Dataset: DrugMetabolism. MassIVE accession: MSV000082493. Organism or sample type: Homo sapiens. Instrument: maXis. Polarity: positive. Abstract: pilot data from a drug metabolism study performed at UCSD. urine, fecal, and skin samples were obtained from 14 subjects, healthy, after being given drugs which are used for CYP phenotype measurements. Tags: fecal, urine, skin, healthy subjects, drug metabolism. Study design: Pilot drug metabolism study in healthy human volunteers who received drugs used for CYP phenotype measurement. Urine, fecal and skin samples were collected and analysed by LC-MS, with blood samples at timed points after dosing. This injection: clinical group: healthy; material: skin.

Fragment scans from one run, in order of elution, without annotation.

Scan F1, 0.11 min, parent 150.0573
89.055 (18), 102.966 (18), 105.030 (100)

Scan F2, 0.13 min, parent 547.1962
233.075 (15), 261.112 (4), 294.849 (3), 303.232 (4), 306.858 (4), 336.357 (5), 337.105 (100), 338.070 (2), 338.109 (29), 339.114 (3), 365.141 (3), 373.077 (3), 376.080 (2), 399.978 (3), 412.952 (3), 434.007 (2), 456.308 (3), 482.869 (3)

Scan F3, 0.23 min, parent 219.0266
104.104 (100), 118.085 (16), 143.008 (1), 145.003 (1), 146.130 (1), 160.115 (1), 161.008 (1), 161.032 (2), 173.025 (1), 173.973 (1), 177.003 (2), 179.025 (1), 184.106 (1), 185.013 (2), 195.018 (3), 200.041 (2), 200.130 (1), 219.030 (18)

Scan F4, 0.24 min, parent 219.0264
90.092 (2), 104.103 (100), 114.088 (4), 118.083 (39), 134.032 (2), 138.053 (3), 156.069 (2), 157.102 (1), 161.029 (1), 168.010 (2), 175.045 (2), 176.983 (2), 179.043 (1), 185.025 (1), 195.019 (2), 200.126 (4), 202.142 (2), 219.025 (22)

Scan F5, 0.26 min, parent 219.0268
104.104 (100), 114.089 (6), 118.083 (93), 139.037 (4), 143.022 (4), 146.029 (5), 149.010 (4), 160.994 (4), 161.035 (5), 167.023 (4), 173.971 (4), 177.004 (3), 177.065 (6), 181.117 (3), 189.107 (5), 191.023 (6), 200.085 (5), 219.027 (25)

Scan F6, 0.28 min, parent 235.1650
106.045 (3), 118.084 (100), 119.090 (7), 144.062 (3), 145.049 (2), 156.037 (6), 157.051 (2), 159.069 (3), 190.029 (2), 191.033 (4), 192.974 (2), 195.074 (2), 202.051 (2), 209.052 (4), 216.122 (3), 218.105 (3), 229.944 (2), 235.165 (11)

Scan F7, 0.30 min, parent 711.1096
90.090 (58), 91.092 (15), 204.119 (16), 288.017 (11), 294.846 (8), 299.066 (8), 316.980 (8), 325.121 (10), 333.947 (8), 365.104 (85), 366.108 (40), 420.976 (8), 436.946 (8), 480.071 (10), 622.035 (100), 623.031 (24), 624.036 (20), 658.915 (8)

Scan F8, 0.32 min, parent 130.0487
84.040 (84), 85.023 (9), 100.986 (5), 107.018 (9), 112.005 (7), 130.047 (100)

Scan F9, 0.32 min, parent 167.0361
75.040 (13), 84.951 (8), 85.024 (13), 101.056 (7), 102.963 (7), 103.035 (56), 112.045 (8), 112.082 (10), 121.029 (71), 126.949 (7), 131.026 (6), 131.068 (7), 141.020 (8), 141.054 (9), 148.991 (7), 149.046 (7), 159.013 (7), 167.037 (100)

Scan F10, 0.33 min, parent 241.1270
75.040 (84), 85.024 (50), 108.067 (33), 123.052 (100), 131.071 (84), 138.018 (35), 143.059 (37), 149.063 (40), 149.080 (98), 150.089 (37), 151.080 (34), 173.042 (38), 180.061 (33), 194.082 (40), 199.033 (38), 218.893 (37), 232.060 (34), 232.970 (40)

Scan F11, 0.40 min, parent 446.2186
86.092 (16), 114.088 (4), 126.055 (6), 127.035 (6), 130.096 (3), 132.100 (100), 133.105 (22), 149.061 (14), 150.062 (3), 155.111 (3), 247.000 (3), 291.020 (4), 297.135 (3), 298.190 (4), 315.167 (5), 344.027 (4), 365.950 (3), 367.973 (4)

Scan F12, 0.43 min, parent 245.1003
85.020 (7), 97.023 (8), 113.029 (8), 118.081 (7), 141.012 (9), 153.100 (7), 154.929 (9), 155.068 (6), 163.068 (8), 176.985 (6), 182.081 (10), 184.047 (6), 198.111 (7), 199.050 (10), 209.150 (7), 226.147 (6), 235.057 (8), 245.099 (100)

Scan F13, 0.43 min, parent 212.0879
81.048 (7), 89.056 (4), 105.029 (32), 125.971 (4), 126.049 (5), 131.034 (6), 134.018 (4), 135.081 (5), 149.058 (100), 151.098 (5), 155.091 (4), 166.082 (4), 184.059 (6), 187.951 (6), 190.944 (5), 193.096 (5), 194.082 (5), 196.056 (3)

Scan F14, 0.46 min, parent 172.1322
88.936 (2), 90.038 (3), 90.053 (21), 107.082 (3), 113.049 (3), 115.047 (2), 125.050 (3), 135.011 (3), 137.060 (3), 144.130 (3), 146.997 (3), 147.031 (3), 148.038 (3), 150.007 (3), 153.005 (2), 154.119 (3), 161.006 (3), 172.132 (100)

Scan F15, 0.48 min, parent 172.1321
90.053 (11), 99.041 (2), 113.015 (2), 125.055 (2), 128.985 (2), 148.019 (2), 152.012 (3), 153.055 (3), 156.055 (3), 161.047 (3), 162.014 (3), 163.027 (2), 166.981 (2), 172.133 (100)

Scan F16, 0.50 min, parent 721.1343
100.110 (34), 203.052 (3), 212.916 (2), 267.054 (3), 296.853 (3), 340.098 (2), 343.023 (2), 396.921 (3), 403.937 (3), 475.992 (2), 539.998 (3), 541.008 (3), 558.062 (2), 621.424 (3), 622.029 (100), 623.030 (13), 624.020 (4), 702.929 (2)

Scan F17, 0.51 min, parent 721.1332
83.084 (2), 100.108 (61), 101.114 (6), 185.936 (3), 211.044 (3), 284.868 (3), 316.144 (2), 331.944 (3), 338.943 (2), 372.854 (2), 390.852 (3), 413.974 (2), 540.017 (3), 555.160 (2), 585.871 (3), 622.031 (100), 623.033 (13), 624.034 (3)

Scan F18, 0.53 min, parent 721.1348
83.045 (3), 83.081 (10), 100.108 (61), 101.119 (6), 279.987 (2), 393.980 (3), 404.826 (4), 442.891 (4), 443.038 (4), 540.010 (4), 556.999 (3), 602.294 (4), 622.027 (100), 622.107 (3), 623.036 (14), 625.076 (3), 627.067 (3), 719.091 (3)

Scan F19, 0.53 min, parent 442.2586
83.085 (4), 100.108 (100), 101.113 (22), 142.932 (5), 186.074 (4), 198.110 (5), 209.119 (5), 210.003 (4), 233.077 (15), 253.000 (5), 325.089 (4), 326.082 (4), 334.959 (6), 337.115 (5), 345.014 (5), 413.187 (4), 423.210 (4), 440.194 (7)

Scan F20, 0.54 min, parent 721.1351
100.109 (55), 101.114 (9), 208.906 (4), 290.004 (2), 310.993 (2), 324.086 (3), 324.991 (3), 349.966 (3), 361.998 (3), 393.010 (2), 393.990 (2), 530.156 (2), 540.003 (5), 548.143 (2), 622.026 (100), 623.036 (24), 623.105 (2), 624.044 (8)

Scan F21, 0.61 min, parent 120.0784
96.990 (11), 118.065 (11), 120.080 (100)

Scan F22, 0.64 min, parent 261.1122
100.105 (6), 118.915 (7), 127.038 (7), 131.085 (8), 143.102 (12), 184.033 (8), 209.025 (7), 211.007 (7), 215.964 (7), 226.144 (7), 233.053 (9), 234.985 (11), 236.965 (7), 242.187 (7), 244.080 (13), 244.154 (100), 245.158 (20), 261.108 (81)

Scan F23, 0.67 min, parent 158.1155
76.006 (6), 76.035 (32), 97.027 (6), 97.067 (6), 98.059 (6), 98.980 (6), 106.967 (6), 106.990 (17), 111.040 (6), 116.971 (7), 125.004 (5), 139.027 (6), 140.066 (8), 141.094 (9), 141.957 (8), 145.034 (8), 152.995 (7), 158.115 (100)

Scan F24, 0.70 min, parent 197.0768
105.030 (28), 126.055 (35), 135.051 (5), 141.037 (7), 144.979 (9), 149.059 (11), 151.042 (15), 152.120 (8), 154.926 (8), 172.098 (14), 174.978 (22), 197.080 (100)

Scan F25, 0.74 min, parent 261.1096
135.017 (5), 142.936 (4), 162.086 (5), 164.921 (6), 186.043 (6), 195.955 (8), 208.991 (7), 212.058 (6), 218.993 (5), 223.051 (4), 233.062 (4), 239.093 (4), 243.124 (4), 244.159 (9), 247.124 (5), 261.110 (100)

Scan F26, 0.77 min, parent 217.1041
101.110 (7), 136.947 (7), 142.119 (8), 159.057 (6), 181.087 (7), 189.924 (9), 198.149 (23), 207.022 (7), 217.102 (100)

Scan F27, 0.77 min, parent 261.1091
121.063 (10), 142.054 (7), 142.938 (7), 144.097 (7), 145.022 (5), 158.042 (6), 164.917 (5), 169.048 (6), 182.964 (10), 196.060 (12), 197.083 (6), 197.129 (7), 205.988 (6), 218.113 (7), 231.942 (9), 244.151 (13), 259.119 (5), 261.110 (100)

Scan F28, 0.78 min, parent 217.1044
90.082 (3), 105.035 (3), 119.000 (3), 126.089 (3), 134.078 (7), 154.930 (3), 163.031 (3), 172.130 (3), 172.944 (3), 173.047 (3), 186.063 (2), 192.977 (3), 195.053 (3), 198.085 (3), 200.130 (3), 200.157 (2), 205.033 (5), 217.105 (100)

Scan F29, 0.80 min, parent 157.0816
99.038 (4), 107.000 (9), 113.044 (5), 115.069 (5), 115.961 (8), 116.050 (5), 123.042 (5), 139.021 (6), 139.073 (8), 157.082 (100)

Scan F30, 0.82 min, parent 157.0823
97.024 (12), 99.039 (10), 116.971 (7), 119.083 (5), 120.921 (6), 128.980 (6), 133.025 (9), 134.045 (8), 134.994 (6), 153.957 (6), 157.081 (100)
